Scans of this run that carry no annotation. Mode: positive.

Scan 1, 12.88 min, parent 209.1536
84.9596	59
98.9866	3
100.9583	2
102.9701	6
144.9896	7
162.9955	13
177.0089	2
209.1532	100

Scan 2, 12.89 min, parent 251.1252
84.9596	17
98.9841	73
109.1020	5
137.0955	6
139.0007	29
174.9542	11
174.9914	7
176.9360	6
177.1286	6
187.0002	7
188.9700	34
191.0590	7
192.9649	15
193.0821	6
204.9301	12
205.0100	49
206.9797	100
218.9817	33
219.0201	7
219.0549	15
219.1358	19
220.9951	11
222.9382	10
233.1504	9
236.9909	64

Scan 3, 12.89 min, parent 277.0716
84.9595	10
90.9760	5
123.0806	6
140.1398	8
146.8448	5
173.0779	8
220.9057	7
230.9182	6
231.0527	10
231.9292	8
232.9704	6
235.1675	6
244.9436	5
245.1544	7
248.9313	9
249.9358	10
259.1677	8
262.9285	13
263.9404	7
277.0705	100

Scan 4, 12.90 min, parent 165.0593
70.9802	4
84.9597	100
91.9394	5
102.0093	5
102.9702	13
104.9484	21
104.9634	4
105.9651	4
106.9637	20
116.9858	7
119.0190	4
120.0200	24
120.9807	5
121.0164	12
122.9583	3
134.0356	3
134.9965	7
138.0303	5
152.9692	5

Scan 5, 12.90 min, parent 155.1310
60.0809	19
80.9927	4
95.0085	7
99.0032	10
106.9435	18
108.9590	19
113.0188	100
122.9750	4
123.0029	9
127.0345	11
141.0134	54

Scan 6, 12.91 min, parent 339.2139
84.9593	4
307.1025	87
307.1838	100
308.1040	7
308.1846	5
310.9021	3
311.0418	12
321.1443	4
325.1186	5

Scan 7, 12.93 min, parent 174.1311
57.0699	2
81.9445	2
84.9436	3
88.0212	2
98.9594	29
114.9637	4
116.9666	3
117.9661	3
118.0676	8
118.9630	1
130.9824	2
131.9819	5
132.0813	11
132.9788	2
142.9497	5
145.0885	2
145.9975	3
146.9942	2
157.9993	3
159.0150	5
159.1042	2
160.0140	47
160.9616	7
161.0100	21
174.1288	100

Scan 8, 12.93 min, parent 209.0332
84.9597	100
98.9865	5
100.9581	4
102.9702	12
144.9898	10
162.9593	3
162.9969	23
177.0104	4

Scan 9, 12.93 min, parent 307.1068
84.9588	8
90.9766	7
152.9505	2
186.9232	2
214.9202	3
218.7956	4
232.9288	14
233.1067	4
239.1633	10
246.9494	2
247.1246	4
249.1816	12
250.9389	7
251.1185	2
260.8941	3
278.9011	3
307.1081	100

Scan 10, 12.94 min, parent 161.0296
96.9374	15
97.0034	5
113.0188	14
114.9482	9
115.0144	100
119.0159	6
127.0344	43
129.0301	94
132.9583	12
133.0247	16
146.9730	12
147.0159	9
147.0412	11
159.0126	4

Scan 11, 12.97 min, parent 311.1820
60.0809	100
84.9591	13
143.8824	4
208.8804	4
209.1182	8
232.9273	9
237.1119	11
250.9355	5
264.8734	7
265.9373	4

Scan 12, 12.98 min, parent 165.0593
70.9802	4
84.9596	100
91.9392	5
102.0094	5
102.9702	13
104.9483	21
104.9635	4
105.9650	4
106.9637	21
116.9857	7
119.0188	4
120.0200	24
120.9808	5
121.0165	11
122.9587	3
134.0353	3
134.9962	7
138.0307	5
152.9691	5

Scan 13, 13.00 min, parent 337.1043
51.9405	3
53.0331	2
84.9599	6
122.1263	2
192.9606	3
202.8734	3
204.9332	3
218.8685	27
219.8691	4
220.8840	5
221.0780	4
258.8614	6
276.8749	5
290.8965	3
305.2053	3
308.8918	16
309.1163	3
322.9143	7
323.1320	15
337.1043	100

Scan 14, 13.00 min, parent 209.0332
84.9596	100
98.9865	5
100.9584	4
102.9702	15
120.9806	3
144.9900	9
162.9594	3
162.9971	26
177.0093	6
181.0053	4

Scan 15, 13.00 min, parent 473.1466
60.0809	2
409.1741	51
410.1769	5
473.1455	100

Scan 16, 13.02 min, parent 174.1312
57.0701	1
81.9452	2
84.9439	3
88.0215	2
96.9622	1
98.9594	28
100.9388	2
114.9640	4
116.9668	2
117.9665	4
118.0675	7
118.9636	2
130.9819	3
131.9818	5
132.0812	11
132.9791	3
142.9493	6
145.0883	2
145.9975	3
157.9973	3
159.0151	5
159.1037	3
160.0139	44
160.9617	8
161.0099	22
174.1288	100

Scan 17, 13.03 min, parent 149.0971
56.9424	6
72.9371	17
74.9527	5
84.9596	59
85.9635	26
86.9536	22
86.9643	4
87.9715	4
88.9325	3
88.9684	23
90.9477	16
101.0080	4
102.9476	16
102.9701	5
104.9633	100
118.9789	25
119.0186	14
122.9739	22
132.1022	5
136.9895	18

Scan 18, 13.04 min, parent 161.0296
96.9375	13
97.0039	4
113.0188	12
114.9483	9
115.0145	100
119.0157	5
127.0345	44
129.0301	95
132.9585	12
133.0249	17
146.9733	13
147.0158	9
147.0411	12
159.0128	4

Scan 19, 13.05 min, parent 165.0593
70.9801	5
84.9596	100
88.9904	3
91.9394	5
102.0093	5
102.9702	14
104.9483	21
104.9633	4
105.9651	4
106.0042	3
106.9637	21
116.9858	8
119.0188	4
120.0200	26
120.9808	5
121.0164	12
122.9580	3
134.0356	3
134.9964	7
138.0306	5
152.9688	6

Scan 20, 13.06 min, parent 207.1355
84.9299	7
84.9432	7
84.9595	52
98.9594	100
99.9605	15
128.9568	9
128.9859	7
142.9491	51
143.9495	9
145.9618	8
146.9671	34
146.9955	14
160.9606	95
161.0111	9
161.9597	11
162.0059	9
164.9776	27
165.0076	19
174.9755	13
175.0169	10
178.9572	59
178.9936	11
179.9548	15
190.0329	8
192.9697	43
193.0067	7
193.9713	12
207.1369	53

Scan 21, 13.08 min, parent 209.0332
84.9596	100
98.9867	5
100.9584	4
102.9701	15
120.9808	3
144.9902	9
162.9593	3
162.9977	26
177.0087	6
181.0042	4

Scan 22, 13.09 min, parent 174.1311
81.9445	2
84.9437	2
88.0217	2
96.9617	2
98.9595	27
100.9378	2
114.9641	4
116.9667	3
117.9664	3
118.0675	7
118.9628	2
122.0094	2
130.9821	3
131.9814	5
132.0812	10
132.9785	3
142.9495	4
145.0880	2
145.9979	3
146.9943	2
157.9978	2
159.0147	5
159.1040	3
160.0141	47
160.9616	8
161.0101	22
174.1288	100

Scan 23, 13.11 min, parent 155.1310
60.0809	21
80.9927	4
95.0081	7
99.0031	10
106.9434	18
108.9588	20
113.0187	100
122.9743	4
123.0029	10
127.0343	12
141.0134	58

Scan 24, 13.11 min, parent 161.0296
96.9377	13
97.0040	4
113.0188	13
114.9481	9
115.0146	100
119.0161	5
127.0346	42
129.0302	98
132.9588	10
133.0248	16
146.9728	12
147.0153	9
147.0405	11

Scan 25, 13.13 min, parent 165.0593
70.9801	5
84.9595	100
87.9935	3
88.9904	3
91.9394	6
102.0092	5
102.9701	13
104.9482	23
104.9634	4
105.9648	4
106.0040	3
106.9636	22
116.9856	7
119.0188	4
120.0198	26
120.9805	6
121.0163	13
122.9584	4
134.0355	4
134.9962	7
138.0303	6
138.9530	3
152.9690	6

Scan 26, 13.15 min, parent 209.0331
84.9596	100
98.9862	5
100.9583	4
102.9701	14
120.9805	3
144.9897	9
162.9591	3
162.9964	26
177.0096	6
181.0041	4

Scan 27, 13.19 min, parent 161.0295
96.9374	13
97.0038	4
113.0187	14
114.9481	8
115.0144	100
119.0189	5
127.0345	44
129.0300	92
132.9578	9
133.0247	15
146.9729	10
147.0158	7
147.0409	11

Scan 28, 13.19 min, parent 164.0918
56.9424	11
68.9821	16
72.9370	19
74.9527	19
86.9526	10
86.9925	12
87.9714	14
88.9682	39
90.9475	18
99.9349	76
101.0081	39
102.9474	7
103.9667	7
104.9632	89
105.0027	6
105.9347	13
117.9456	63
118.9426	14
118.9794	6
119.0187	100
122.9737	13
131.9612	25
132.9580	30
133.0340	7
135.9563	14
137.0291	12
149.9722	15
150.9686	21

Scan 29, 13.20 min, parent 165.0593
70.9801	4
84.9596	100
87.9937	3
88.9905	4
91.9392	5
102.0091	5
102.9702	15
104.9483	23
104.9634	4
105.9649	5
106.0041	4
106.9636	24
116.9857	7
119.0188	5
120.0199	29
120.9805	6
121.0163	14
122.9585	4
134.0356	4
134.9963	8
138.0304	7
138.9534	3
139.0275	3
152.9693	5

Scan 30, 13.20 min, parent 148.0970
84.9597	100
88.0756	5
102.9702	16
120.9808	4

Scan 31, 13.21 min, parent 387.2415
197.0845	6
215.0954	29
233.1057	100
247.1212	12
251.1167	29
265.1308	4
355.1374	3
355.2173	4
369.1939	6
373.2304	16

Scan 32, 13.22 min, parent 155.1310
60.0809	20
90.9032	3
95.0083	5
99.0032	10
106.9434	20
108.9590	21
113.0188	100
122.9745	5
123.0032	8
124.9540	4
127.0344	14
140.9411	3
141.0134	57

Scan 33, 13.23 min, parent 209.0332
84.9596	100
98.9864	5
100.9583	4
102.9702	14
120.9806	4
144.9900	9
162.9983	26
177.0089	6
181.0045	3

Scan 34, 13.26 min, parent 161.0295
96.9376	13
97.0041	4
113.0188	14
114.9487	8
115.0145	100
119.0160	5
127.0345	43
129.0302	96
132.9586	10
133.0248	17
146.9729	11
147.0157	9
147.0410	10

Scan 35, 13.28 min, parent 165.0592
70.9801	4
84.9596	100
87.9935	3
88.9902	4
91.9395	6
102.0093	5
102.9702	13
104.9483	24
104.9634	5
105.9652	5
106.0041	3
106.9637	24
116.9858	8
119.0189	5
120.0200	29
120.9809	6
121.0164	14
122.9584	4
125.0388	3
134.0357	4
134.9964	7
138.0303	6
152.9695	5

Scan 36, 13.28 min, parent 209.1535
84.9595	76
98.9865	4
100.9582	3
102.9701	9
144.9895	8
162.9964	17
177.0074	4
181.0020	2
209.1531	100

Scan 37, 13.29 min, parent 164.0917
56.9425	12
68.9821	18
72.9371	21
74.9527	20
86.9528	12
86.9927	12
87.9716	17
88.9684	44
90.9477	20
99.9351	84
101.0084	40
102.9474	8
103.9665	6
104.9633	97
105.0037	6
105.9349	16
117.9458	69
118.9428	17
118.9796	6
119.0189	100
122.9739	13
131.9614	27
132.9583	31
133.0344	7
135.9566	14
137.0295	11
149.9728	17
150.9686	20

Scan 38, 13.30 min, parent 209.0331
84.9595	100
98.9864	5
100.9583	4
102.9700	14
144.9894	10
162.9587	3
162.9962	25
177.0073	5
181.0051	3

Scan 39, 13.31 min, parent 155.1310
60.0809	22
80.9927	3
95.0083	7
99.0033	9
106.9434	21
108.9589	20
113.0188	100
122.9747	5
123.0030	10
127.0344	12
141.0134	51

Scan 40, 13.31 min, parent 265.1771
60.0809	5
84.9600	7
177.0116	1
190.9506	2
190.9866	4
202.9848	7
204.9299	2
205.0119	2
206.9791	2
208.9626	2
218.9503	5
219.0284	5
220.9947	16
221.0386	2
223.2079	2
232.9261	8
232.9953	4
233.1555	3
235.0077	2
236.9584	4
237.9092	5
250.9425	2
251.0081	7
255.9201	2
265.1789	100

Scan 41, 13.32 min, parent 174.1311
81.9450	2
84.9436	3
88.0217	2
96.9639	2
98.9593	26
100.9385	2
114.9639	4
116.9664	3
117.9660	4
118.0671	7
118.9631	2
130.9821	2
131.9819	5
132.0813	10
132.9778	3
142.9491	4
145.0888	2
145.9981	3
146.9946	2
157.9982	3
159.0148	5
159.1036	2
160.0138	43
160.9610	8
161.0098	21
174.1284	100

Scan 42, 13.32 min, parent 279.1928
80.9479	6
84.9595	19
149.0238	13
158.9273	22
176.9375	10
186.9215	13
194.9457	3
201.0465	3
204.9331	17
214.9164	13
219.0573	3
222.9453	4
232.9272	85
233.9269	3
235.0122	3
246.9435	12
250.9378	46
251.9366	3
253.9052	3
264.9561	6
265.0171	3
265.9366	3
279.1945	100

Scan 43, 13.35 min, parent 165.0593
56.9650	4
70.9801	4
84.9596	100
87.9936	4
88.9905	3
91.9392	7
102.0093	5
102.9701	16
104.9482	26
104.9633	5
105.9650	5
106.0040	4
106.9636	27
106.9999	3
111.0803	4
116.9856	8
119.0188	6
120.0199	32
120.9806	8
121.0163	15
122.9583	5
125.0389	3
134.0356	5
134.9963	9
138.0304	9
138.9532	4
139.0261	4
152.9690	7

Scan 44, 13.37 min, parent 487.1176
57.0701	4
83.0490	12
261.0021	3
279.0105	5
286.9753	7
303.0044	4
321.0172	7
345.1256	3
357.1414	4
359.0656	8
363.1412	10
377.0784	10
411.1021	3
455.1677	46
456.1706	6
459.1212	62
460.1230	6
473.1776	100
474.1835	8

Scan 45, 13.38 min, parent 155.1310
60.0810	22
80.9930	3
90.9032	3
95.0083	5
99.0033	10
106.9435	19
108.9590	21
113.0188	100
122.9747	5
123.0031	9
124.9540	3
127.0344	12
141.0135	53

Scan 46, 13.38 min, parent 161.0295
96.9376	12
97.0041	4
113.0188	13
114.9479	8
115.0145	100
119.0159	5
127.0345	42
129.0301	96
132.9586	9
133.0247	16
146.9731	11
147.0161	7
147.0406	10

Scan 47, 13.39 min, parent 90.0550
72.0808	100
90.0544	24

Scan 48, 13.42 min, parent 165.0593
70.9802	4
84.9596	100
87.9936	4
88.9902	4
91.9392	6
92.9480	3
102.0094	5
102.9701	15
104.9482	27
104.9633	5
105.9652	5
106.0040	4
106.9636	28
116.9856	7
119.0188	6
120.0199	32
120.9804	8
121.0163	16
122.9585	5
125.0388	3
134.0357	5
134.9962	8
138.0304	8
138.9533	4
139.0274	3
152.9692	6

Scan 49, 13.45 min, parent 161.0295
96.9375	11
97.0039	4
113.0188	14
114.9483	7
115.0144	100
119.0161	6
127.0344	44
129.0301	95
132.9584	10
133.0247	18
146.9730	11
147.0154	8
147.0406	12

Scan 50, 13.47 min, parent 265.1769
56.9650	41
57.0697	3
60.0810	9
71.9518	18
72.9596	5
84.9599	13
158.9288	4
190.9858	4
202.9837	11
206.9810	3
207.1053	5
218.9473	9
219.0270	4
220.9941	20
221.0840	3
221.9981	3
232.9283	9
232.9954	6
233.0873	9
236.9586	8
237.9093	7
239.0950	8
250.9379	4
251.0112	10
251.0954	74
251.9250	5
252.0992	4
265.1789	100

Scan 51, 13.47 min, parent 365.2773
60.0815	4
90.9765	7
126.0526	81
135.1167	4
240.2316	51
251.1243	4
262.2147	81
295.0981	5
307.2714	100
308.2768	5
319.1384	6
333.2032	5
347.2061	5
351.1610	8

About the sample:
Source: Mus musculus
Instrument: Q Exactive HF
Sample: material: pancreatic islets
Data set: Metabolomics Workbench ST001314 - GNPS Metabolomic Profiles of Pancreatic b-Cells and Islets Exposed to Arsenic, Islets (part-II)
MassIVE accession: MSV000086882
